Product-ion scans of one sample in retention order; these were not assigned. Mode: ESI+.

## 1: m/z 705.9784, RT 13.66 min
++++ (over 50%):
644.022; 705.982
+++ (20 to 50%):
602.025; 622.031
++ (5 to 20%):
230.888; 391.872; 409.068; 435.983; 460.730; 474.944; 520.008; 529.946; 537.949; 542.012; 602.979; 603.057; 623.035; 645.011; 658.981; 685.949
+ (up to 5%):
687.996

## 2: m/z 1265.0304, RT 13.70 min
++++ (over 50%):
644.010
+++ (20 to 50%):
645.008
++ (5 to 20%):
410.907; 431.848; 472.886; 478.816; 563.650; 593.678; 601.735; 622.012; 624.759; 626.033; 644.831; 706.665; 886.465; 1059.231; 1217.716
+ (up to 5%):
705.990; 945.581

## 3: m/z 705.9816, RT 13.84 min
++++ (over 50%):
644.007; 705.983
+++ (20 to 50%):
602.029
++ (5 to 20%):
248.979; 316.878; 361.838; 369.970; 470.124; 535.983; 540.009; 542.017; 558.955; 579.800; 582.024; 591.861; 603.040; 606.126; 622.020; 622.131; 644.997; 646.002; 646.723; 658.991; 662.083; 666.000; 685.967; 690.016
+ (up to 5%):
415.838

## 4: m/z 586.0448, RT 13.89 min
++++ (over 50%):
558.024
++ (5 to 20%):
162.993; 269.937; 293.334; 317.133; 329.014; 381.778; 396.951; 413.981; 451.905; 455.989; 475.997; 481.893; 492.765; 494.824; 527.210; 559.025
+ (up to 5%):
188.874; 495.734

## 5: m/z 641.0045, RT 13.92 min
++++ (over 50%):
602.015
++ (5 to 20%):
351.993; 451.995; 518.005; 540.019; 551.363; 561.987; 579.024; 582.021; 600.642; 603.990; 604.031

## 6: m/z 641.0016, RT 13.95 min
++++ (over 50%):
602.021
+++ (20 to 50%):
517.998; 601.946; 602.082; 603.018; 604.020; 622.047
++ (5 to 20%):
306.886; 382.837; 383.034; 425.866; 476.022; 488.786; 507.884; 520.789; 523.648; 539.816; 558.018; 582.026; 631.003

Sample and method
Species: Oculina patagonica
Acquired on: maXis
Study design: Oculina patagonica corals and the pathogens Vibrio mediterranei and Vibrio coralliilyticus were studied alone and together, in petri-dish cultures and in coral experiments at 20 and 28 °C. Corals were uninfected, infected, or exposed to vibrios enclosed in dialysis membranes. The aim was to see how Vibrio competition changes coral metabolomes.
Run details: method: C18 reversed phase, ESI positive, maXis Q-TOF; setting: 20 °C; treatment: uninfected control; material: coral tissue
Title: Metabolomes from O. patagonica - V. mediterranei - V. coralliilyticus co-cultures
